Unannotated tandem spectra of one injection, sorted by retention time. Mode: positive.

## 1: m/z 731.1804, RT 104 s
- Main peaks (over 10%): 377.0862, 713.1647, 731.1790
- Other peaks (up to 10%): 378.0922, 539.1146, 557.1223, 558.1341, 685.1781, 714.1695

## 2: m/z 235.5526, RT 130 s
- Main peaks (over 10%): 117.0336, 124.9919, 135.0441, 143.0009, 145.0282, 163.0387, 185.0126, 203.0244
- Other peaks (up to 10%): 89.0373, 118.0374, 161.0125, 163.0061, 179.0237, 231.0149

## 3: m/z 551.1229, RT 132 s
- Main peaks (over 10%): 163.0391, 164.0431, 411.0601, 429.0717
- Other peaks (up to 10%): 135.0446, 145.0275, 231.0181, 249.0297, 273.0259, 374.0738, 393.0504, 405.0677, 430.0765, 447.0843

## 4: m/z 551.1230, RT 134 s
- Main peaks (over 10%): 163.0390, 164.0436, 411.0594, 429.0711
- Other peaks (up to 10%): 135.0441, 145.0274, 249.0284, 273.0265, 341.0526, 374.0738, 393.0510, 405.0675, 430.0752, 447.0856

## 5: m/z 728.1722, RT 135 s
- Main peaks (over 10%): 163.0390, 377.0846, 378.0887
- Other peaks (up to 10%): 164.0421, 355.1012, 374.0761, 585.1121

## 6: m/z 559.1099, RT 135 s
- Main peaks (over 10%): 163.0388, 164.0428, 378.9889, 409.0218
- Other peaks (up to 10%): 135.0444, 363.0139, 372.9993, 377.0858, 391.0127, 410.0239, 427.0287

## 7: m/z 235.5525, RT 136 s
- Main peaks (over 10%): 89.0374, 117.0343, 124.9915, 135.0434, 143.0031, 145.0271, 161.0136, 163.0384, 185.0112, 231.0179
- Other peaks (up to 10%): 136.0474, 167.0030, 179.0207, 203.0229

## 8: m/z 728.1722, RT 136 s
- Main peaks (over 10%): 163.0394, 377.0851, 378.0881
- Other peaks (up to 10%): 355.1014, 374.0750

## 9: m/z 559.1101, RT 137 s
- Main peaks (over 10%): 163.0396, 164.0421, 409.0228
- Other peaks (up to 10%): 135.0415, 145.0314, 203.0487, 302.9889, 363.0182, 377.0871, 378.9919, 410.0255, 427.0364

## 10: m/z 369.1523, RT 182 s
- Main peaks (over 10%): 369.1514
- Other peaks (up to 10%): 118.0636, 135.0471, 149.0969, 163.0363, 167.1047, 193.0580, 207.0931, 283.0858, 314.1590

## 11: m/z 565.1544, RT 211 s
- Main peaks (over 10%): 295.0607, 325.0714, 337.0703, 349.0708, 355.0811, 379.0824, 391.0813, 409.0908, 410.0962, 427.1008, 433.0896, 493.1162, 511.1223, 529.1346

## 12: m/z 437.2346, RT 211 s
- Main peaks (over 10%): 175.1455, 437.2354
- Other peaks (up to 10%): 97.0267, 109.0243, 127.0383, 153.1295, 155.1440, 167.1083, 239.0916, 435.2169

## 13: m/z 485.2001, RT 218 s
- Main peaks (over 10%): 482.2688, 483.2634, 485.2004
- Other peaks (up to 10%): 177.0521, 333.0787, 335.0927, 353.1537, 481.2427

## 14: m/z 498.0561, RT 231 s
- Main peaks (over 10%): 303.0493, 304.0528, 325.0335, 377.0205, 395.0293
- Other peaks (up to 10%): 137.0601, 151.1128, 169.1231, 289.0515, 359.0095, 378.0222, 396.0312, 419.0283, 478.1636

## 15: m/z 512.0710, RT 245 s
- Main peaks (over 10%): 317.0651, 318.0700, 339.0461, 391.0352, 409.0449, 410.0468
- Other peaks (up to 10%): 302.0422, 319.0726, 340.0540, 373.0242, 392.0372, 433.0419

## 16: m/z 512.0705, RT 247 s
- Main peaks (over 10%): 317.0655, 318.0703, 339.0471, 391.0334, 409.0453, 410.0469
- Other peaks (up to 10%): 302.0421, 319.0717, 373.0228, 392.0377, 411.0514, 433.0435

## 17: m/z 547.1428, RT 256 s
- Main peaks (over 10%): 147.0446, 175.0381, 178.0486, 179.0337, 206.0444, 207.0655, 208.0681, 545.3281
- Other peaks (up to 10%): 119.0485, 135.0789, 137.0948, 165.0923, 337.0971, 545.1331

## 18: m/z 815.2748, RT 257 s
- Main peaks (over 10%): 153.0547, 167.0697, 307.0971, 308.1013, 339.1227, 340.1264, 341.1359, 351.1224
- Other peaks (up to 10%): 191.0703, 309.1107, 319.0958, 323.1255, 352.1249, 369.1314

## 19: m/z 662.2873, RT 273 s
- Main peaks (over 10%): 216.1391, 299.1039, 418.1752, 444.1525, 462.1659, 464.1818, 494.1910, 495.1945, 496.2043, 611.2521, 622.0281, 629.2572
- Other peaks (up to 10%): 138.0927, 476.1852

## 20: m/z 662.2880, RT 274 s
- Main peaks (over 10%): 299.1027, 476.1824, 494.1926, 495.1959, 496.2060, 633.2930
- Other peaks (up to 10%): 138.0917, 287.1033, 418.1764, 422.1715, 442.1992, 464.1808, 497.2114, 662.2916

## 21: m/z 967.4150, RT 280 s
- Main peaks (over 10%): 655.3089, 656.3107, 967.4151
- Other peaks (up to 10%): 167.0709, 335.0894, 657.3214, 905.4258

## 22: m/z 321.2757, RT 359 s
- Main peaks (over 10%): 209.1510, 210.1518, 321.2757
- Other peaks (up to 10%): 127.0732

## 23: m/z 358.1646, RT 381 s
- Main peaks (over 10%): 131.0018, 147.0302, 149.0130, 156.0363, 158.9972, 167.0234, 177.0069, 191.0267, 237.0630, 277.1358, 293.0536, 311.0667, 317.1805, 335.1889

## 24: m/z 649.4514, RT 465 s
- Main peaks (over 10%): 337.1049, 649.4503
- Other peaks (up to 10%): 338.1071

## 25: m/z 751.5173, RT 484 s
- Main peaks (over 10%): 751.5179
- Other peaks (up to 10%): 184.0765, 247.1990

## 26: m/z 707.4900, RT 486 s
- Main peaks (over 10%): 707.4918
- Other peaks (up to 10%): 706.4666

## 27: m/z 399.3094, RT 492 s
- Main peaks (over 10%): 324.3280, 399.3098
- Other peaks (up to 10%): 325.3347, 337.2044, 338.2098

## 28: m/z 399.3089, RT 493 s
- Main peaks (over 10%): 175.0161, 324.3278, 337.2049, 399.3077
- Other peaks (up to 10%): 231.0751, 325.3253

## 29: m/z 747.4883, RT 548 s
- Main peaks (over 10%): 148.9966, 573.4850, 603.5327, 604.5372, 605.5419, 621.4845, 747.4951
- Other peaks (up to 10%): 81.0698, 306.2793, 308.2917, 574.4854, 575.5001, 622.4858, 745.4811

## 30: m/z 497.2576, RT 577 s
- Main peaks (over 10%): 174.9903, 189.0056, 225.0419, 332.1567, 335.2566, 494.5662, 495.5700
- Other peaks (up to 10%): 117.0707, 170.9959, 176.9867, 223.0312, 227.0401, 333.1575, 335.1561

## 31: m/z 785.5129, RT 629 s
- Main peaks (over 10%): 184.0738, 575.5019, 597.4846, 598.4886, 601.5179, 785.5125
- Other peaks (up to 10%): 87.0434, 263.2361, 417.2427, 576.5062, 599.5043, 602.5252, 603.5297, 649.4100

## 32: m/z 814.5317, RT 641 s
- Main peaks (over 10%): 673.6171, 674.6105, 814.5341
- Other peaks (up to 10%): 118.0862, 200.1251, 475.2884, 533.3384, 575.5002, 576.5073, 591.3707, 591.4949, 707.4507, 745.4857, 791.5494

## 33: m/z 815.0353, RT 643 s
- Main peaks (over 10%): 575.5037, 576.5049, 591.4981, 673.6159, 674.6145, 687.6311, 815.0369
- Other peaks (up to 10%): 184.0756, 263.2388, 313.2780, 602.5280, 631.5635, 675.6246, 688.6300

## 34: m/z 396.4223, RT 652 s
- Main peaks (over 10%): 396.4207
- Other peaks (up to 10%): 172.1693, 284.2904

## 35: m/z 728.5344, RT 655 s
- Main peaks (over 10%): 599.5031, 600.5086, 601.5198, 602.5240, 603.5262, 725.5020
- Other peaks (up to 10%): 95.0859, 148.9973, 183.0415, 263.2385, 265.2520, 337.2752, 339.2909, 577.5116

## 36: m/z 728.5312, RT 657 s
- Main peaks (over 10%): 183.0417, 263.2379, 337.2730, 599.5026, 600.5073, 601.5189, 602.5219
- Other peaks (up to 10%): 95.0854, 109.1020, 123.1161, 148.9982, 339.2889, 603.5284, 725.4996

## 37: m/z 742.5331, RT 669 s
- Main peaks (over 10%): 148.9968, 467.2578, 575.5029, 599.5037, 600.5056, 601.5111, 621.4865
- Other peaks (up to 10%): 167.0079, 183.0423, 263.2372, 308.2957, 337.2750, 602.5168, 622.4891

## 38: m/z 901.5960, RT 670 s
- Main peaks (over 10%): 901.5978
- Other peaks (up to 10%): 87.0444, 200.1220, 417.2505, 475.2905, 533.3315, 591.3695, 649.4150, 707.4527, 765.4938, 823.5439, 899.1154, 899.5740, 899.6265

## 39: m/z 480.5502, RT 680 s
- Main peaks (over 10%): 480.5507
- Other peaks (up to 10%): 254.2809, 464.5262, 478.5365

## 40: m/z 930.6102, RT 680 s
- Main peaks (over 10%): 930.6168
- Other peaks (up to 10%): 87.0447, 200.1194, 203.1295, 475.2896, 533.3312, 591.3743, 649.4153, 707.4600, 765.4809, 823.5459, 908.1205, 928.1328, 928.6450

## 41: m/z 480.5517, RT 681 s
- Main peaks (over 10%): 480.5519
- Other peaks (up to 10%): 71.0852, 254.2849, 256.2606, 464.5138

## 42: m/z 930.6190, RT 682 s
- Main peaks (over 10%): 930.6188
- Other peaks (up to 10%): 115.0762, 157.1236, 200.1223, 203.1276, 341.1939, 475.2752, 533.3290, 591.3732, 649.4086, 707.4507, 708.4594, 765.4951, 928.6545

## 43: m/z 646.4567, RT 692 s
- Main peaks (over 10%): 337.1103, 438.3008, 467.2986, 643.5878

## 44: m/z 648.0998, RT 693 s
- Main peaks (over 10%): 337.1058, 648.1035
- Other peaks (up to 10%): 87.0447, 380.2473, 409.7680, 632.0924, 632.4248

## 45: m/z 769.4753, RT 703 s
- Main peaks (over 10%): 325.2117, 467.2545, 489.2366, 599.5028, 769.4760
- Other peaks (up to 10%): 170.9778, 183.0425, 184.0717, 326.2157, 337.2758, 490.2365, 600.5087, 601.5143, 766.5334

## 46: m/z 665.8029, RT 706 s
- Main peaks (over 10%): 467.3120, 495.2627, 591.3692, 651.4351, 651.7604, 652.1019

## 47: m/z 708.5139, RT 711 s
- Main peaks (over 10%): 495.2677, 496.2705, 551.3295, 552.3326, 607.3931, 608.3972, 663.4542, 664.4597
- Other peaks (up to 10%): 439.1999, 497.2686, 553.3404, 609.3995, 665.4597, 708.5203

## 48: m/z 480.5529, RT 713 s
- Main peaks (over 10%): 480.5526
- Other peaks (up to 10%): 254.2853, 258.2793, 464.5293

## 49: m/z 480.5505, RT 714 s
- Main peaks (over 10%): 480.5514
- Other peaks (up to 10%): 226.2526, 254.2805, 464.5250

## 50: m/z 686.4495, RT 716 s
- Main peaks (over 10%): 686.4479
- Other peaks (up to 10%): 165.0896, 649.4122, 683.4420

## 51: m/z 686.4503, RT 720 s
- Main peaks (over 10%): 686.4515
- Other peaks (up to 10%): 496.3263, 510.3180, 591.3729, 670.7795, 671.1264

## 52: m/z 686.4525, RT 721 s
- Main peaks (over 10%): 686.4517
- Other peaks (up to 10%): 149.0007, 394.2425, 615.4958, 670.7836, 671.1168, 683.4222

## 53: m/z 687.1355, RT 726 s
- Main peaks (over 10%): 685.4366, 687.1340
- Other peaks (up to 10%): 117.0899, 389.2605, 671.4626

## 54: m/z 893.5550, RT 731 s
- Main peaks (over 10%): 539.2433, 540.2451, 615.2592, 616.2614, 893.5555
- Other peaks (up to 10%): 541.2471, 583.2328, 614.2548

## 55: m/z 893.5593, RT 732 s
- Main peaks (over 10%): 539.2427, 540.2451, 615.2607, 893.5567
- Other peaks (up to 10%): 541.2493, 583.2365, 614.2542, 616.2632

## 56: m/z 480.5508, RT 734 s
- Main peaks (over 10%): 480.5529
- Other peaks (up to 10%): 254.2880

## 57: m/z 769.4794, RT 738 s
- Main peaks (over 10%): 325.2133, 489.2315, 769.4766
- Other peaks (up to 10%): 195.0046, 327.2248, 467.2548, 468.2626, 490.2506, 599.4854, 600.5089

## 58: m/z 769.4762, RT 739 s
- Main peaks (over 10%): 325.2132, 489.2371, 769.4769
- Other peaks (up to 10%): 148.9950, 170.9828, 195.0030, 327.2201, 467.2538, 490.2395, 599.5026, 601.5209

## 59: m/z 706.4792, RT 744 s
- Main peaks (over 10%): 706.4852
- Other peaks (up to 10%): 467.2980, 704.5868

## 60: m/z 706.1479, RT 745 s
- Main peaks (over 10%): 576.5065, 706.1496
- Other peaks (up to 10%): 389.2516, 409.2719, 554.8746, 679.4147

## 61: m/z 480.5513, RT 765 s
- Main peaks (over 10%): 480.5504
- Other peaks (up to 10%): 254.2803

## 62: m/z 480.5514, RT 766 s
- Main peaks (over 10%): 480.5502
- Other peaks (up to 10%): 254.2782, 478.5321

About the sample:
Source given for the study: food metagenome
Mass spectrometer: maXis
Preparation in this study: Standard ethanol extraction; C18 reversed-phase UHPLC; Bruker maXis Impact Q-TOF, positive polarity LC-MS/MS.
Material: dill leaves
Method: C18 RP-UHPLC, positive mode LC-MS/MS, Bruker maXis Impact
Extract: ethanol
Dataset: GFOP - Food - Plate2 fruit vegetable
Repository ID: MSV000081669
